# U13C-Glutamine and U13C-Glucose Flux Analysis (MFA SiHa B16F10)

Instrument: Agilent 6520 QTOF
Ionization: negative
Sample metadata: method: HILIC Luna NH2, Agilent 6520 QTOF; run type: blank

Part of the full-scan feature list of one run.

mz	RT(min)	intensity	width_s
517.854	22.43	1.1e4	482
379.911	22.43	5.8e3	329
138.937	22.43	2.7e3	73
381.907	22.45	3.4e3	284
276.929	22.45	2.3e3	13
545.848	22.47	2.7e3	324
422.864	22.47	2.4e3	245
253.023	22.48	3.6e3	42
285.099	22.48	2.2e3	35
623.825	22.50	4.1e3	344
137.939	22.52	3.3e3	42
786.765	22.53	2.3e3	435
561.849	22.55	2.8e3	136
521.849	22.58	2.5e3	274
490.805	22.58	2.2e3	85
354.958	22.65	2.1e3	66
413.867	22.68	3.5e3	8
362.899	22.73	3.2e3	238
382.906	22.77	2.7e3	297
354.954	22.80	2.1e3	9
194.938	22.82	3.2e3	24
276.930	22.83	2.4e3	29
521.982	22.85	2.7e3	26
413.865	22.93	3.6e3	11
562.853	23.00	3.1e3	66
544.848	23.02	5.8e3	304
276.882	23.02	2.3e3	64
285.098	23.02	2.3e3	49
198.958	23.07	2.1e3	12
413.865	23.23	3.9e3	7
561.839	23.25	2.1e3	13
319.890	23.35	2.8e3	326
561.846	23.52	2.1e3	24
501.841	23.53	5.3e3	480
254.909	23.53	2.1e3	90
138.937	23.55	3.5e3	260
276.930	23.55	2.3e3	32
700.801	23.57	4.9e3	432
186.976	23.57	4.2e3	479
276.881	23.57	3.0e3	27
340.897	23.58	2.4e3	201
518.851	23.62	2.4e4	486
318.890	23.62	1.1e4	394
683.791	23.62	3.8e3	441
194.936	23.62	3.4e3	64
264.008	23.62	2.3e3	45
320.889	23.62	2.1e3	28
335.904	23.63	3.5e4	432
196.906	23.63	4.2e3	163
701.801	23.63	2.8e3	344
136.939	23.65	3.7e4	420
259.923	23.65	6.3e3	299
253.022	23.65	3.8e3	101
699.802	23.65	3.3e3	418
208.073	23.65	2.1e3	241
336.901	23.67	1.5e5	454
258.923	23.67	3.3e4	399
317.894	23.67	2.9e3	123
154.949	23.68	1.5e5	429
174.958	23.68	2.0e4	420
500.841	23.68	1.4e4	482
260.921	23.68	4.6e3	352
560.810	23.68	3.5e3	427
285.100	23.68	2.1e3	15
155.949	23.70	1.6e4	403
312.988	23.70	5.3e3	160
390.966	23.70	2.4e3	81
499.844	23.72	6.1e3	486
314.883	23.72	2.4e3	86
561.836	23.72	2.1e3	21
579.817	23.73	8.0e3	485
320.888	23.78	2.1e3	164
759.771	23.88	2.6e3	454
561.843	23.88	2.1e3	20
413.858	23.93	4.9e3	30
682.791	23.98	6.4e3	466
339.899	23.98	4.7e3	433
317.896	24.05	2.4e3	18
562.847	24.12	2.5e3	111
581.816	24.13	2.2e3	377
354.956	24.15	2.6e3	89
199.001	24.18	2.5e3	212
577.821	24.20	7.8e3	482
194.939	24.20	3.1e3	18
519.851	24.22	9.5e3	487
761.769	24.22	2.5e3	442
520.850	24.30	6.7e3	482
372.962	24.30	2.4e3	81
354.955	24.38	3.2e3	152
864.742	24.43	2.2e3	442
314.885	24.47	2.2e3	10
317.894	24.52	2.5e3	175
578.818	24.53	1.7e4	489
553.819	24.53	2.1e3	80
275.108	24.53	2.1e3	155
580.816	24.55	5.9e3	487
172.960	24.57	2.4e5	428
173.960	24.57	2.6e4	431
137.938	24.57	4.2e3	238
285.097	24.58	2.3e3	88
314.881	24.65	2.4e3	8
413.858	24.68	5.2e3	18
595.816	24.68	2.4e3	67
362.899	24.73	2.2e3	35
372.957	24.82	2.2e3	16
314.884	24.83	2.2e3	24
372.963	24.87	2.4e3	39
413.828	24.98	5.3e3	11
413.853	25.03	4.9e3	14
194.938	25.07	2.6e3	26
314.881	25.08	2.3e3	22
176.046	25.10	3.9e3	96
637.787	25.10	2.9e3	282
413.857	25.13	5.2e3	9
390.967	25.13	2.9e3	233
276.929	25.17	2.3e3	50
379.913	25.18	3.2e3	10
390.969	25.18	2.8e3	9
196.906	25.20	4.5e3	240
413.874	25.38	5.0e3	22
194.938	25.42	2.8e3	14
253.022	25.52	3.5e3	84
413.827	25.57	5.3e3	22
595.805	25.65	2.3e3	10
254.908	25.70	2.2e3	43
413.827	25.75	4.9e3	8
413.875	25.75	4.9e3	8
194.933	25.75	2.2e3	9
657.794	25.78	3.6e3	250
595.812	25.78	2.3e3	51
194.941	25.87	2.2e3	11
199.001	25.90	2.6e3	17
760.769	25.92	3.9e3	462
156.947	25.95	1.3e4	404
476.842	25.97	1.4e4	311
457.834	26.00	7.1e3	318
312.901	26.02	8.4e3	319
176.047	26.02	4.0e3	58
395.871	26.03	1.8e4	539
259.923	26.03	4.7e3	115
655.796	26.03	3.1e3	238
554.818	26.03	2.4e3	131
478.839	26.03	2.2e3	202
413.856	26.05	5.3e3	7
455.837	26.05	4.9e3	259
314.884	26.13	2.2e3	65
381.908	26.13	2.1e3	47
380.908	26.18	6.4e3	50
458.832	26.18	5.4e3	315
699.800	26.23	2.5e3	46
413.853	26.25	5.4e3	11
656.794	26.30	6.4e3	257
413.827	26.32	5.7e3	29
319.891	26.33	2.2e3	61
199.002	26.38	2.2e3	49
295.891	26.40	3.4e3	249
372.868	26.42	7.8e3	242
595.805	26.43	2.4e3	54
413.874	26.45	5.2e3	29
260.921	26.47	3.8e3	46
330.999	26.47	2.6e3	299
658.793	26.48	2.6e3	240
399.865	26.50	4.2e3	337
596.824	26.52	4.4e3	440
638.785	26.57	5.8e3	343
640.785	26.67	2.4e3	212
552.819	26.68	6.7e3	195
275.883	26.68	4.2e3	237
474.844	26.70	5.1e4	362
456.834	26.70	1.7e4	432
413.875	26.70	5.6e3	12
490.804	26.72	7.6e3	196
477.842	26.72	3.9e3	275
412.827	26.73	1.7e4	251
533.814	26.73	5.0e3	189
431.837	26.73	4.4e3	201
554.819	26.73	2.5e3	58
534.810	26.75	1.9e4	208
414.876	26.75	1.9e4	489
553.819	26.75	2.9e3	143
734.771	26.75	2.5e3	173
581.815	26.75	2.1e3	18
310.904	26.77	4.1e4	310
432.835	26.77	3.9e3	206
491.804	26.77	3.1e3	178
473.847	26.78	1.2e4	363
371.870	26.78	9.1e3	256
353.860	26.78	7.5e3	257
214.916	26.78	5.9e3	344
550.770	26.78	3.6e3	186
397.867	26.80	2.2e4	521
274.883	26.80	1.8e4	357
398.865	26.80	1.7e4	568
430.837	26.80	1.2e4	224
413.856	26.83	5.6e3	13
137.940	26.83	3.9e3	50
612.787	26.83	3.2e3	148
352.860	26.85	2.7e4	252
294.891	26.85	1.9e4	307
594.778	26.85	4.7e3	136
285.049	26.85	3.8e3	314
292.893	26.87	1.1e5	309
232.927	26.87	8.0e4	349
396.867	26.87	7.2e4	567
370.870	26.87	3.4e4	251
293.893	26.87	2.3e4	307
233.926	26.87	1.4e4	291
234.924	26.87	1.0e4	392
354.858	26.87	6.5e3	227
276.881	26.87	3.6e3	213
176.050	26.87	3.1e3	9
492.803	26.87	2.9e3	184
345.014	26.87	2.6e3	13
595.792	26.87	2.1e3	16
311.904	26.88	9.4e3	273
537.808	26.88	2.2e3	184
193.057	26.95	2.2e3	13
596.819	26.98	2.1e3	92
256.964	27.00	2.1e3	40
194.908	27.02	2.5e3	12
233.928	27.03	1.2e4	40
312.988	27.05	5.2e3	308
413.877	27.08	3.6e3	17
413.829	27.08	3.6e3	17
330.997	27.10	3.5e3	127
345.015	27.10	2.8e3	259
248.976	27.13	8.2e3	23
235.184	27.13	7.2e3	20
475.304	27.13	2.8e3	51
473.290	27.13	2.2e3	92
349.077	27.15	4.7e3	21
427.004	27.15	3.8e3	21
432.264	27.15	3.0e3	91
449.288	27.15	2.2e3	45
459.307	27.15	2.1e3	59
199.174	27.17	2.2e3	19
59.018	27.18	4.2e4	18
408.994	27.18	4.0e3	20
607.382	27.18	2.5e3	53
271.104	27.20	7.0e4	19
211.083	27.20	4.5e4	18
289.060	27.20	3.9e4	19
93.038	27.20	2.3e4	18
349.027	27.20	5.4e3	22
416.272	27.20	3.8e3	67
453.000	27.22	2.8e3	20
345.015	27.25	2.8e3	57
699.388	27.25	2.6e3	49
227.205	27.27	2.3e3	16
295.162	27.30	4.9e3	22
193.059	27.30	2.4e3	22
461.291	27.30	2.4e3	76
265.152	27.32	7.0e4	22
517.093	27.32	3.0e3	20
253.023	27.33	4.1e3	296
345.119	27.37	7.0e3	15
297.158	27.37	2.2e3	19
439.117	27.38	5.0e3	22
285.102	27.40	2.8e4	22
255.236	27.40	6.1e3	21
194.939	27.40	2.5e3	15
208.075	27.50	3.2e3	61
286.915	27.50	2.8e3	154
447.275	27.50	2.3e3	59
260.922	27.53	2.4e3	116
276.881	27.53	2.1e3	44
275.109	27.55	2.9e3	38
267.149	27.55	2.4e3	7
413.866	27.57	3.8e3	48
283.268	27.58	1.4e4	19
259.924	27.58	3.1e3	155
196.997	27.58	2.4e3	155
361.192	27.58	2.2e3	127
436.972	27.60	4.2e3	236
177.042	27.60	2.8e3	59
174.061	27.62	4.0e3	194
284.271	27.63	2.9e3	21
467.163	27.65	3.5e3	9
192.072	27.65	2.6e3	124
543.102	27.70	1.2e4	27
408.162	27.70	3.7e3	27
359.121	27.72	5.5e3	24
390.967	27.72	2.2e3	58
465.174	27.75	3.2e4	15
405.159	27.77	1.4e5	24
442.137	27.77	5.7e3	22
195.035	27.80	3.9e3	57
647.076	27.80	2.5e3	25
441.134	27.82	1.6e4	22
443.134	27.82	7.5e3	23
569.099	27.82	2.8e3	20
264.009	27.83	3.6e3	172
272.887	27.83	2.6e3	24
270.942	27.83	2.1e3	93
257.927	27.90	4.5e3	138
448.990	27.93	2.3e3	42
380.909	27.95	5.5e3	66
263.007	27.97	2.1e4	239
177.039	27.97	2.5e3	16
265.006	27.97	2.5e3	98
517.854	28.00	5.2e3	130
195.035	28.08	3.6e3	133
177.041	28.08	2.8e3	41
214.916	28.12	2.5e3	61
480.180	28.13	2.8e3	27
479.177	28.18	6.5e3	29
413.867	28.27	2.7e3	43
622.825	28.30	2.3e3	156
494.948	28.32	2.2e3	74
448.989	28.40	2.2e3	93
585.343	28.42	4.9e3	20
390.310	28.52	2.6e3	11
434.973	28.53	4.4e3	227
318.151	28.55	2.2e3	201
392.293	28.57	1.1e4	47
410.247	28.57	2.6e3	53
331.269	28.63	3.3e4	50
409.246	28.63	8.2e3	52
393.292	28.63	3.7e3	44
367.360	28.63	2.9e3	24
391.291	28.65	3.9e4	48
573.188	28.65	2.2e3	53
356.996	28.70	6.7e3	320
367.246	28.70	2.8e3	45
637.211	28.75	2.1e3	30
599.233	28.77	1.8e4	40
659.200	28.77	3.1e3	71
176.897	28.78	2.2e3	18
635.209	28.80	3.7e3	33
177.039	28.87	2.6e3	23
356.000	28.93	2.2e3	210
332.271	29.13	2.6e3	127
538.947	29.23	2.5e3	214
330.991	29.30	2.2e3	9
330.995	29.37	2.1e3	36
329.289	29.53	8.1e3	68
294.893	29.58	2.2e3	10
330.292	29.63	2.3e3	61
389.310	29.65	2.6e4	62
176.899	29.77	2.1e3	46
264.008	30.00	2.5e3	70
259.922	30.07	2.2e3	89
266.153	30.08	2.9e3	51
392.291	30.10	2.8e3	13
793.310	30.20	3.0e3	66
177.042	30.90	2.9e3	116
253.022	30.93	3.2e3	21
253.019	31.00	3.5e3	9
177.042	31.17	3.1e3	111
414.875	31.20	2.2e3	78
255.234	31.23	2.7e3	271
398.861	31.23	2.2e3	7
253.022	31.48	3.4e3	46
176.896	32.00	2.2e3	9
406.161	32.07	2.3e3	99
253.022	32.62	3.2e3	76
177.045	32.88	2.7e3	9
257.926	33.40	2.3e3	137
